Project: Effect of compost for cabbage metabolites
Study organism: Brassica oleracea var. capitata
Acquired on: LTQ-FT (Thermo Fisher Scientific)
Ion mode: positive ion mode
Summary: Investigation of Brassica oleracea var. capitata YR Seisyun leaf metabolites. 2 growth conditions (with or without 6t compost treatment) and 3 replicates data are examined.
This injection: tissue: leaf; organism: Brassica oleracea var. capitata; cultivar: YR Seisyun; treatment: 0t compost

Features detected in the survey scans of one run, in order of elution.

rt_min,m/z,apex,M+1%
49.36,981.975,1.1e4,-
49.39,984.589,2.4e4,-
49.39,266.232,1.7e4,-
49.39,1139.733,1.0e4,-
49.39,1139.618,8.4e3,-
49.42,1101.633,1.6e4,-
49.42,810.437,1.3e4,-
49.42,269.813,1.2e4,-
49.42,621.271,1.1e4,-
49.44,726.345,2.0e4,-
49.44,1043.656,1.1e4,-
49.47,425.214,4.2e4,-
49.47,1085.694,1.0e4,-
49.47,363.174,9.7e3,-
49.50,420.259,3.0e4,-
49.50,403.221,1.5e4,-
49.50,189.020,9.4e3,-
49.50,391.283,8.6e3,-
49.52,345.282,1.4e4,-
49.55,1124.721,3.6e4,-
49.55,235.165,2.5e4,-
49.55,811.402,1.8e4,-
49.55,727.336,1.1e4,-
49.58,382.029,2.8e4,-
49.58,376.021,1.7e4,-
49.58,644.495,1.5e4,-
49.58,776.233,1.2e4,-
49.61,363.181,1.1e4,-
49.64,327.271,1.8e4,-
49.64,269.814,1.2e4,-
49.67,189.018,1.8e4,-
49.67,1139.695,1.3e4,-
49.67,777.233,8.7e3,-
49.67,117.591,7.9e3,-
49.70,641.270,1.3e4,-
49.73,382.029,3.4e4,-
49.73,309.997,3.1e4,-
49.73,764.567,1.6e4,71
49.73,1123.794,1.1e4,-
49.73,249.206,9.3e3,-
49.75,188.019,2.8e4,-
49.75,765.519,2.6e4,42
49.75,1219.780,2.2e4,-
49.75,764.464,9.0e3,-
49.75,223.530,8.7e3,-
49.78,308.000,4.1e4,-
49.78,765.552,1.5e4,-
49.78,1102.618,1.2e4,-
49.81,1183.666,2.9e4,-
49.81,817.558,2.2e4,62
49.81,729.494,1.5e4,-
49.81,1118.764,1.2e4,-
49.81,747.522,1.1e4,-
49.85,585.429,3.9e4,44
49.85,626.478,3.4e4,-
49.85,1495.006,2.0e4,-
49.85,747.489,1.5e4,-
49.85,769.447,1.2e4,-
49.85,223.531,1.2e4,-
49.85,188.021,1.0e4,-
49.88,747.469,2.2e4,50
49.88,1124.531,1.5e4,-
49.88,1101.613,1.5e4,-
49.88,831.571,1.3e4,-
49.88,586.445,9.4e3,-
49.88,1102.637,8.5e3,-
49.91,864.584,3.6e4,-
49.91,188.020,2.6e4,-
49.91,376.021,1.8e4,-
49.91,778.547,1.6e4,-
49.91,1101.767,1.1e4,-
49.94,765.496,3.1e4,-
49.94,1218.777,2.8e4,-
49.94,382.029,2.7e4,-
49.94,1139.566,1.7e4,-
49.94,379.047,7.9e3,-
49.97,1184.167,4.8e4,36
49.97,627.481,2.7e4,-
49.97,1494.003,2.4e4,-
49.97,1125.535,1.7e4,74
49.97,1041.779,1.6e4,-
49.97,382.255,1.2e4,-
49.97,117.589,1.2e4,-
49.97,611.168,9.8e3,-
50.00,308.000,4.1e4,-
50.00,770.490,3.9e4,-
50.00,1184.668,3.1e4,-
50.00,188.019,2.8e4,-
50.00,1122.536,2.6e4,112
50.00,865.587,2.4e4,-
50.00,1066.641,1.9e4,-
50.00,585.472,1.7e4,52
50.00,567.440,1.7e4,-
50.00,363.181,1.4e4,-
50.00,561.852,1.2e4,-
50.00,189.019,1.2e4,-
50.00,292.726,1.0e4,-
50.00,781.541,8.9e3,-
50.00,117.591,8.4e3,-
50.03,556.442,1.5e4,-
